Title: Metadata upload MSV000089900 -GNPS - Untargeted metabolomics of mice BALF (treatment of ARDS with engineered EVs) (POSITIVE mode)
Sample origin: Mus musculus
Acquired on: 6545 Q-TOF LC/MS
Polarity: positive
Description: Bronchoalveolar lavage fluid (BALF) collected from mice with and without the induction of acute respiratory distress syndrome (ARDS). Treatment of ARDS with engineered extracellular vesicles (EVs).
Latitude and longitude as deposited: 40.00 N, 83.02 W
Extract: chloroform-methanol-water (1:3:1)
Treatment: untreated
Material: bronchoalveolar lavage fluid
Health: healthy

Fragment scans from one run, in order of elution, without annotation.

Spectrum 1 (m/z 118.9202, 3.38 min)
58.9528 18
59.0687 45
62.9480 36
62.9816 35
68.9816 143
84.9596 20
86.9553 83
90.9016 74
90.9453 13
100.9327 21
101.0079 999
101.0553 15
102.9557 45
118.9196 428

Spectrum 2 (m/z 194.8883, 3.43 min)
112.9643 631
116.9809 177
130.9648 321
134.9981 292
135.0434 198
135.0990 318
136.0473 147
148.9543 236
162.9898 594
164.9142 143
174.9695 365
176.8660 248
177.0536 360
194.8899 999

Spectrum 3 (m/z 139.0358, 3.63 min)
61.9492 254
64.9718 39
74.9316 999
75.0043 108
80.9473 892
82.9377 160
88.9516 588
90.9936 172
95.0345 121
102.9569 171
105.0112 58
116.9271 67
120.9186 142
120.9557 42

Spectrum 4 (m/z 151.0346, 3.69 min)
94.9625 79
118.9443 76
118.9803 203
119.0224 9
122.9464 237
122.9744 18
127.9529 195
132.8878 249
132.8984 187
132.9607 191
133.0246 518
133.9725 22
140.9605 43
151.0341 999

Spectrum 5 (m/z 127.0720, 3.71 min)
58.0619 112
62.9799 195
64.9968 239
70.9760 144
75.0011 86
76.9261 211
76.9957 485
79.0124 416
89.0184 106
92.9917 154
95.0074 999
95.0375 22
109.0213 139
109.0403 57

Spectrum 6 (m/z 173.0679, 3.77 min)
68.9814 917
69.0688 601
86.9922 698
94.9556 76
98.9914 999
118.9215 63
118.9637 134
124.9639 474
136.9290 377
137.0447 271
138.9283 113
140.9494 105
154.9754 142
173.0709 154

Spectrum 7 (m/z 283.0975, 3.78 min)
58.9554 146
92.9503 96
104.9382 176
106.9744 97
125.0216 106
143.0362 201
145.0261 255
163.0351 894
174.8703 102
179.0130 999
187.0936 445
196.9871 136
220.8717 120
223.0680 405

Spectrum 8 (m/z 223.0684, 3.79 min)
69.0725 87
84.9567 116
88.9642 957
118.9874 154
124.9866 147
145.0255 999
149.0417 120
160.8965 150
160.9628 94
163.0358 923
170.9351 136
172.9353 230
187.0965 380
218.8638 104

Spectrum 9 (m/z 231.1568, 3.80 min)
68.0114 67
84.9590 112
85.9620 55
110.9743 59
113.9742 55
127.0727 999
128.9611 67
154.9160 57
166.9604 57
180.8759 119
186.8989 89
195.1161 56
195.9045 63
213.1233 55

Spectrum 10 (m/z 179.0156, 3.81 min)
56.9645 619
83.0087 539
84.9602 999
87.0196 400
90.9052 180
104.9390 263
114.9638 184
116.9908 196
118.9186 321
131.0080 529
132.9035 214
136.9312 359
143.0356 178
160.9863 221

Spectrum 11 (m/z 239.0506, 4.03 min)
76.9268 171
117.0253 155
118.9868 677
122.0951 157
143.0404 999
150.9684 147
166.0839 176
171.8496 81
178.0559 71
179.0143 397
188.9075 172
192.9559 102
206.7927 89
220.8846 117

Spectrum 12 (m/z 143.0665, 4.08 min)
55.0543 479
56.9661 627
72.9552 316
74.9304 999
78.9220 332
83.0081 879
83.0167 420
84.9594 254
92.9483 655
92.9743 886
120.9524 304
124.9356 267
124.9937 434
125.0958 364

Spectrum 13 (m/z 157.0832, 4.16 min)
60.9868 921
86.9902 999
92.8977 227
92.9622 228
97.0975 271
111.0458 947
111.0766 271
113.0159 213
115.9634 873
120.9528 486
124.9266 209
136.9299 575
138.9610 576
157.0830 228

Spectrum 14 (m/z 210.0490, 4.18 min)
84.9581 534
85.0073 13
93.0692 198
116.9396 686
116.9835 18
120.0777 366
120.1354 15
123.0842 140
133.0251 171
151.0368 352
161.0941 102
165.0259 150
192.1024 148
210.0510 999

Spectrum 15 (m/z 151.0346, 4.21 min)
63.0015 62
82.9444 64
94.9558 42
109.0540 73
118.9807 152
119.0286 42
120.0077 37
132.8855 12
132.9030 41
132.9601 72
132.9910 27
133.0262 202
135.0910 16
151.0347 999

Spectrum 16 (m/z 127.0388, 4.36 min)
56.9652 16
65.8931 18
83.0511 33
84.9594 78
85.0993 13
87.9407 71
94.9694 77
95.0101 387
98.9377 61
108.9536 153
109.0232 999
110.9429 147
118.0650 27
118.9229 96

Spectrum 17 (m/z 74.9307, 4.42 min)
56.9635 80
74.9309 999

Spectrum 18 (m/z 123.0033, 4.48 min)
58.9537 794
60.9856 227
62.9833 55
72.9380 72
75.0022 410
76.9275 59
76.9606 52
76.9980 307
78.9505 87
90.9035 999
90.9789 680
92.9911 223
95.0097 97
104.9566 132

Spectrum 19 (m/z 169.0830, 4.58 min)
85.9621 50
88.9518 63
88.9989 105
95.0853 48
103.0136 210
108.9728 46
118.9196 352
119.0074 312
122.9540 78
133.0222 204
136.9312 999
137.9035 47
140.9501 56
151.0339 60

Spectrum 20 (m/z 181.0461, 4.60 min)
83.0234 105
84.9588 999
93.0110 202
100.9469 122
102.9969 140
116.9296 379
116.9751 528
118.9190 140
121.0073 439
134.9419 137
136.0729 122
150.9618 264
162.9324 108
162.9780 196

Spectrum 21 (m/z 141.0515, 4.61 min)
54.9853 242
58.9536 183
76.9283 803
76.9966 206
78.9858 245
79.0135 999
82.0708 208
94.9458 314
96.9230 170
102.9926 163
109.0237 299
122.9379 332
122.9983 264
136.9304 250

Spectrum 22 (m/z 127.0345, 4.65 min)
70.9778 13
72.0622 14
74.9281 14
76.9969 45
92.9929 31
95.0070 104
98.9354 85
108.9539 162
108.9876 30
108.9988 12
109.0231 515
109.0607 9
109.9177 8
127.0337 999

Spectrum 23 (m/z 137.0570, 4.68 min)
60.9844 76
74.9999 149
80.9897 195
87.0008 19
88.9986 227
90.9513 58
106.9689 25
116.9310 30
118.9191 999
119.0082 36
119.0179 30

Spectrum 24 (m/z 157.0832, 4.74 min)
56.9658 453
69.0677 328
72.9585 251
74.9310 589
88.9515 534
92.8993 999
92.9479 153
102.9399 232
103.9003 65
124.9281 78
128.9543 516
128.9768 29
157.0828 972

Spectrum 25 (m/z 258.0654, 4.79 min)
84.9586 300
124.0562 244
128.0016 795
172.9375 245
182.0219 275
186.0411 285
187.9127 484
191.9468 317
193.9107 221
194.9209 240
200.0609 999
220.0270 316
227.9330 327
258.0614 514

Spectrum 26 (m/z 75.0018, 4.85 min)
50.9725 309
51.0105 22
75.0028 999

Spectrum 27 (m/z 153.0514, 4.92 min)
62.9831 187
84.9598 695
88.9520 665
90.9942 224
93.0101 241
102.9960 287
104.9581 389
105.0091 750
106.9524 350
117.0222 243
120.9508 189
121.0038 210
122.9679 999
132.8983 170

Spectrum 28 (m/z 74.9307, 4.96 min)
56.9644 16
65.9783 61
74.9309 999

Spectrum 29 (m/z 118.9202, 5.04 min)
62.9818 67
68.9819 142
77.0074 15
84.9586 107
86.9608 185
87.0782 24
88.9999 41
90.9026 61
90.9833 36
100.9286 34
101.0080 999
102.9596 37
102.9997 32
118.9198 302

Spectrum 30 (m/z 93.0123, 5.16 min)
62.9892 38
74.9296 67
75.0009 175
75.0274 22
84.9588 61
90.9972 100
91.0348 6
93.0120 999

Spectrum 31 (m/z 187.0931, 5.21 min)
74.0600 380
84.9595 183
112.0971 170
114.0928 110
118.9205 216
124.9630 120
136.9312 999
136.9714 130
138.9780 457
150.9876 113
154.9672 147
168.8938 182
168.9947 114
187.0928 265

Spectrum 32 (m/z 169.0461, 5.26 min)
68.9824 43
88.9976 122
90.9473 61
103.0143 108
106.9643 65
116.9347 72
118.9202 426
119.0076 331
122.9491 45
123.0787 46
133.0236 279
136.9308 999
140.9648 44
151.0318 63

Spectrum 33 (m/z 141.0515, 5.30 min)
76.9266 999
76.9957 621
79.0134 989
90.9032 425
90.9803 232
106.9588 409
107.0073 171
108.9781 462
109.0209 376
120.9500 314
122.9409 382
122.9587 464
122.9906 172
127.0350 157

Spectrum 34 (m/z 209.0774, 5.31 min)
73.0627 387
76.9639 271
84.9592 999
90.9576 426
92.0566 361
102.9402 297
116.9649 360
128.9683 223
130.9742 231
143.9309 307
149.0615 254
161.0321 430
171.0293 229
209.0803 756

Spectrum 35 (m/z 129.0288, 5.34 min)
56.9643 61
84.9600 93
97.0028 153
98.0373 46
100.9324 165
100.9529 76
100.9891 39
101.0092 25
109.0247 49
110.9475 33
111.0107 50
114.9443 24
126.9819 54
129.0305 999

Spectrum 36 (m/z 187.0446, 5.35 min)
68.9813 701
74.9305 98
83.0466 112
86.9933 149
114.0901 77
118.9213 114
122.9513 70
124.9664 127
125.0424 70
136.9312 999
138.9786 604
141.0379 113
151.0184 80
168.9877 136

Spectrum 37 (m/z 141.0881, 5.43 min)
58.9521 186
74.9992 240
76.9269 999
76.9952 403
78.9854 83
95.0046 151
108.9753 639
109.0230 356
109.9219 54
110.9910 502
111.0323 30
122.9091 365
122.9469 621
122.9898 153

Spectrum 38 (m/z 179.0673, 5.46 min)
122.9298 18
128.9625 31
132.9556 25
143.0434 29
146.9095 22
146.9381 48
147.0073 54
148.9897 30
150.9113 32
151.0197 11
160.9715 22
161.0180 169
165.0489 22
179.0670 999

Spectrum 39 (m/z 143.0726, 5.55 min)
83.0209 148
111.0440 27
114.9500 11
124.9209 37
124.9984 28
126.9095 44
126.9541 63
143.0718 999

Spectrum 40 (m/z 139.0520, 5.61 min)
56.9638 270
62.9830 162
68.9957 505
74.9307 999
84.9588 210
86.0182 128
88.9520 145
89.0190 213
90.9932 334
97.9553 134
100.9907 407
117.0373 412
120.9522 309
139.0493 191

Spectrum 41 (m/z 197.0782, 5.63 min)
84.9603 999
87.0181 311
136.9301 363
146.9572 623
147.0029 514
149.9287 544
150.9676 491
154.9468 268
155.9055 886
164.9464 292
166.8952 506
169.0984 280
178.9684 642
179.1199 270

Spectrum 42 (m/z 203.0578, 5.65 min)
140.9120 31
141.9443 50
151.9136 47
152.9784 185
156.9793 42
166.9925 57
170.9176 38
170.9301 39
170.9890 954
184.9417 57
184.9754 33
185.0037 999
185.0448 163
203.0576 664

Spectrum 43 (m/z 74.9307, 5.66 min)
57.0699 15
74.9308 999

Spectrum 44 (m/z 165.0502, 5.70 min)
56.9422 588
84.9592 629
86.9559 731
88.9674 999
100.9304 664
103.0130 937
105.0141 237
117.0292 452
120.9520 230
132.9020 390
132.9586 339
146.9570 422
147.0026 224
147.0440 233

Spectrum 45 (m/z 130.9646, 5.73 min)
84.9592 999
86.9543 22
86.9710 116
87.0119 13
102.9426 11
103.0619 22
130.9635 362

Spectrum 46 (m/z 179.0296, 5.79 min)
55.0520 317
98.0274 94
109.0661 231
131.0098 164
132.9047 269
132.9597 169
143.0413 91
146.9153 163
147.0018 182
159.9333 216
161.0199 539
162.9220 122
165.0510 79
179.0310 999

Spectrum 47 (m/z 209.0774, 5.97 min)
58.0724 275
84.9583 999
104.9912 206
112.9540 180
126.9339 536
132.0422 162
147.9281 364
156.9539 209
162.9049 322
162.9244 272
164.9406 207
168.8811 208
168.9196 407
209.0768 563

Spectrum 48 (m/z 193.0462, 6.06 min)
68.9808 94
84.9599 999
103.0185 113
111.0098 200
114.9863 98
124.9541 153
128.9646 101
128.9823 125
131.0103 149
142.9501 342
156.9681 141
174.8773 92
175.0146 137
193.0442 340

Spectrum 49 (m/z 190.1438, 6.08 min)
56.9641 86
58.9603 62
62.0608 95
84.9593 67
108.9413 118
126.0927 78
129.0008 78
129.0894 999
142.9554 68
144.0532 154
144.9864 80
148.9562 85
171.9594 76
172.9340 111

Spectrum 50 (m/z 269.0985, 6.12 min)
84.9591 112
92.9790 133
125.0194 195
181.0810 172
190.9451 202
190.9967 121
204.8837 218
209.9039 126
211.0948 240
214.9438 165
218.9342 191
223.0803 195
232.9427 115
269.0998 999

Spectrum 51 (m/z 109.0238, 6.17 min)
59.0295 16
67.9771 153
76.9281 180
76.9983 160
77.0401 129
79.0115 176
90.9790 136
109.0246 999

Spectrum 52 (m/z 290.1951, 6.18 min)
56.9643 90
69.0677 76
83.0844 116
157.0822 51
162.9021 80
194.9093 149
198.0395 58
201.1109 999
225.9434 70
244.8842 79
254.9203 54
257.9268 68
272.0391 62
290.1942 201

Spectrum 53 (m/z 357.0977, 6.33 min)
145.0127 20
233.0712 113
242.8717 38
242.9190 24
256.8560 36
259.0817 31
277.0940 160
288.8237 26
295.0009 44
306.9304 23
306.9846 25
320.8595 37
321.1212 999
322.1210 20

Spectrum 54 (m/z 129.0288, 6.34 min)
56.9614 8
68.9797 82
72.9358 44
84.9578 85
97.0036 241
100.9299 102
100.9558 35
101.0927 18
109.0207 42
112.9601 98
113.0000 6
119.9570 26
129.0297 999

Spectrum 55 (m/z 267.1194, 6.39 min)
111.0029 196
118.9198 161
161.0581 197
175.0156 203
188.9423 187
190.8909 199
192.9396 164
205.0082 167
205.9152 210
209.0765 626
216.9408 792
230.9516 190
234.9060 194
267.1201 999

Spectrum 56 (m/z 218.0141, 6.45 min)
67.9772 172
83.9643 144
84.9624 49
86.0930 213
141.9855 93
144.0108 189
144.9948 279
147.0128 37
149.9232 329
151.1124 101
162.0384 181
165.9543 357
165.9958 27
174.0207 999

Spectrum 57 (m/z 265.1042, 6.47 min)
59.0497 361
84.9599 342
89.0768 325
106.0471 430
112.9882 303
117.0710 294
126.9699 209
136.9270 203
140.9208 188
140.9453 394
175.0214 215
202.9319 254
204.8860 281
265.1035 999

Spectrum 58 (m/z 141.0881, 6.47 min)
63.9221 68
68.9783 298
74.9307 448
76.9970 299
79.0134 397
89.9766 332
106.9566 356
109.0213 999
109.0782 34
141.0884 60

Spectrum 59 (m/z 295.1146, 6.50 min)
136.0747 248
162.0387 838
207.0971 667
218.0372 301
219.1274 289
226.9597 359
230.9551 394
232.9149 292
244.9669 380
245.9728 289
249.1062 453
251.0299 317
262.9002 208
295.1152 999

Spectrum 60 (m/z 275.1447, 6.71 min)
106.9729 67
166.9408 88
180.9897 76
185.0445 55
196.1349 57
205.0161 60
206.9222 164
218.8922 93
224.9110 81
224.9346 82
242.9114 100
256.9507 137
257.2742 71
275.1441 999

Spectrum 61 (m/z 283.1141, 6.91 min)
56.9644 500
89.0214 410
111.0759 407
192.8883 493
196.8550 359
204.9066 999
204.9816 523
209.0768 427
214.9430 342
218.9307 863
218.9604 407
220.8822 667
232.8931 508
232.9509 897

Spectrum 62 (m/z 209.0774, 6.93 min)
84.9607 518
87.0443 199
102.9778 190
107.9661 482
122.0789 647
122.9924 227
149.0033 357
163.0127 305
172.9548 247
176.9576 329
185.9096 355
190.9747 234
202.9622 173
209.0758 999

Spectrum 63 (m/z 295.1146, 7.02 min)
100.1104 49
111.0037 79
162.0417 86
207.0325 35
207.0997 358
212.9471 121
225.8588 38
226.9553 32
227.8801 36
239.0148 60
244.9723 67
259.9519 51
277.1033 67
295.1140 999

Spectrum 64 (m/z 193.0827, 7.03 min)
79.0523 363
84.9595 999
86.9894 299
100.9708 219
105.9195 238
114.9678 325
116.9652 213
128.9832 420
131.0094 929
142.9910 295
146.0230 367
161.0163 536
172.9315 315
193.0812 676

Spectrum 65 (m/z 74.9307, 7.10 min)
59.4143 18
65.9783 104
74.9301 999

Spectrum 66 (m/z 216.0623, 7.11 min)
56.9637 712
118.1444 238
136.9270 829
153.9075 999
153.9197 536
160.8707 179
171.9312 165
183.9591 181

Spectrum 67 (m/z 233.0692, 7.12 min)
70.9796 497
74.9318 102
84.9621 114
96.9966 239
108.9956 238
114.0908 117
123.0156 136
125.0244 200
129.0242 775
136.9294 308
179.8927 228
186.9314 126
187.0635 999
233.0659 201

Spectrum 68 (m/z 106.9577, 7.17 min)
56.9645 13
59.0068 634
59.0289 70
60.9873 61
62.9836 90
74.9302 652
75.0009 999
75.0334 20
77.0191 283
79.0535 65
88.9525 189
89.0169 308
90.9957 11

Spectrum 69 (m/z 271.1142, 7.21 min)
53.0365 874
84.9585 999
90.9755 502
96.9189 591
111.9824 486
134.9377 673
182.9236 915
197.8986 686
200.0163 551
206.8931 808
209.9087 744
210.9116 636
220.9242 523
252.9004 456

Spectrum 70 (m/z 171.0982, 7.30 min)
74.9311 269
104.9581 400
106.9711 286
116.9302 209
120.9520 205
121.0037 419
122.9674 999
125.0056 466
135.0174 104
138.9351 200
138.9607 627
139.0135 222
152.9974 107
171.0973 221

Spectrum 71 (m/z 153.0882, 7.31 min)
59.0718 125
75.0017 533
79.0109 126
88.9071 157
88.9529 999
90.9940 216
93.0336 172
102.9604 124
104.9557 654
105.0091 517
121.0064 319
122.9675 536
125.0220 153
135.0177 243

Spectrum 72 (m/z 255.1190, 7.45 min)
58.9601 499
84.9575 784
95.0816 483
169.0433 741
171.0384 425
171.0559 433
173.8806 499
176.9252 421
181.0814 999
189.9100 553
191.9045 414
194.9309 647
204.8924 460
222.9147 444

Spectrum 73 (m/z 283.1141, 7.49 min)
69.0707 292
84.9594 205
125.0212 268
137.0281 543
153.0871 999
170.9416 148
186.9077 178
209.0798 325
210.1406 142
229.9304 134
237.0101 290
250.9264 268
264.8785 153
264.9199 135

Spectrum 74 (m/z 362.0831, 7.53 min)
102.1260 111
186.0509 999
187.0577 133
212.9154 112
241.8339 82
242.0419 165
246.0068 76
266.8379 74
282.0606 86
284.8409 71
302.8166 83
325.8012 75
326.8909 77
344.0244 136

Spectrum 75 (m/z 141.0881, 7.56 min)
58.9526 55
67.0209 80
76.9277 999
76.9971 427
78.9649 174
79.0131 555
82.9564 57
90.9754 117
96.9259 66
110.9519 115
113.9210 120
121.9537 234
136.9262 45
141.0921 177

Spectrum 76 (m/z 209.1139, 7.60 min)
84.9576 727
128.9382 710
128.9659 267
132.9364 173
135.0037 189
141.9194 201
146.9865 458
158.9047 284
162.9344 243
172.9233 351
176.9613 999
178.0031 226
187.1117 438
209.1135 616

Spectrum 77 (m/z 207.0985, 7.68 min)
142.9190 16
160.9506 20
160.9935 9
172.1539 92
172.9324 29
174.9673 62
174.9884 62
175.0263 27
178.9049 30
188.9095 21
188.9557 11
189.0047 13
189.1803 7
207.0987 999

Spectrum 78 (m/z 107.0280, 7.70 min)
58.9654 16
59.0067 999
74.9301 410
75.0020 727
78.9830 205
88.9507 142
88.9880 45
89.0158 185

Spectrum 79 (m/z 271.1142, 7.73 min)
123.0419 334
137.0491 459
149.8602 493
160.9319 370
183.8997 999
188.9281 361
197.0760 435
202.9189 443
206.8803 449
210.9904 390
220.9223 535
224.9094 476
234.8435 260
271.1152 741

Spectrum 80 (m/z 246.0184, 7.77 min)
118.9186 159
133.0822 220
140.0009 311
174.8942 665
181.9710 272
182.0658 494
188.9435 210
195.9895 482
196.0103 583
200.1595 396
210.0064 164
227.9562 142
228.1558 246
246.0169 999

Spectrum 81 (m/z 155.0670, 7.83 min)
60.9848 27
75.1091 18
84.9603 43
95.0078 83
122.9285 220
123.0037 999
123.0444 16
123.9210 23
124.9642 18
136.9330 57
136.9863 17
137.0218 25
138.9550 30
155.0668 664

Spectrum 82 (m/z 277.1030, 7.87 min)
84.9579 800
115.0051 270
123.0826 174
124.9917 156
199.0250 283
208.9809 185
212.9934 152
213.9409 164
215.0983 156
229.0725 136
231.0954 229
241.9398 152
259.0941 244
277.1010 999

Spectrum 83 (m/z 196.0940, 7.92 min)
81.0473 430
84.9582 999
132.0275 720
132.9030 320
134.0301 261
134.9367 398
136.9291 283
146.0071 391
146.0417 355
147.9720 444
163.9329 362
164.0556 334
178.9093 401
196.0953 300

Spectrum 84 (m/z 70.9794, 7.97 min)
70.9573 12
70.9804 153
71.0489 999

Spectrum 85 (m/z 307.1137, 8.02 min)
127.0937 194
132.9931 142
181.0094 182
199.0185 200
200.9897 213
202.9315 252
210.8900 262
214.8677 125
225.9280 113
249.9293 173
252.8764 124
256.9514 123
299.8900 127
307.1143 999

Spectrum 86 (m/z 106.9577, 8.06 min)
59.0054 87
74.9301 999
75.0011 268
77.0181 667
88.9654 101
88.9907 65
89.0428 71
97.9836 245
106.9572 659

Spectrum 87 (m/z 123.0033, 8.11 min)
58.9526 999
62.9806 111
64.9970 72
67.0522 62
75.0015 80
76.9944 226
78.9823 18
84.9567 36
86.9520 61
90.9029 399
90.9801 225
92.9930 302
95.0067 85
104.9599 106

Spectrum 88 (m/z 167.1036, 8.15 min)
56.9663 133
58.9426 268
84.9594 794
86.9380 144
88.9528 999
102.9363 143
104.9461 216
106.9705 140
107.0269 127
116.9289 141
118.0134 108
120.9517 450
122.9631 99
135.0202 170

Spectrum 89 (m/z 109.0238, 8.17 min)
63.9641 32
69.0153 14
74.9302 65
76.9279 207
76.9510 10
76.9967 11
79.0120 218
80.9620 33
84.9575 40
92.9827 56
95.0032 32
100.9301 54
109.0224 999

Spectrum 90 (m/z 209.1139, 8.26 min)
72.0775 999
84.9597 854
89.9611 804
95.0173 946
100.9357 876
123.9396 853
132.8863 773
144.9424 862
160.9155 702
172.9156 626
174.9622 703
176.9022 807
190.9438 776
209.1155 555

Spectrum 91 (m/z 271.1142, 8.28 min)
54.9844 183
84.9582 999
120.9529 188
197.0757 221
206.7968 207
206.8831 453
206.9537 275
221.8819 220
224.9098 463
236.0018 215
239.1212 256
252.9070 564
252.9320 194
271.1128 412
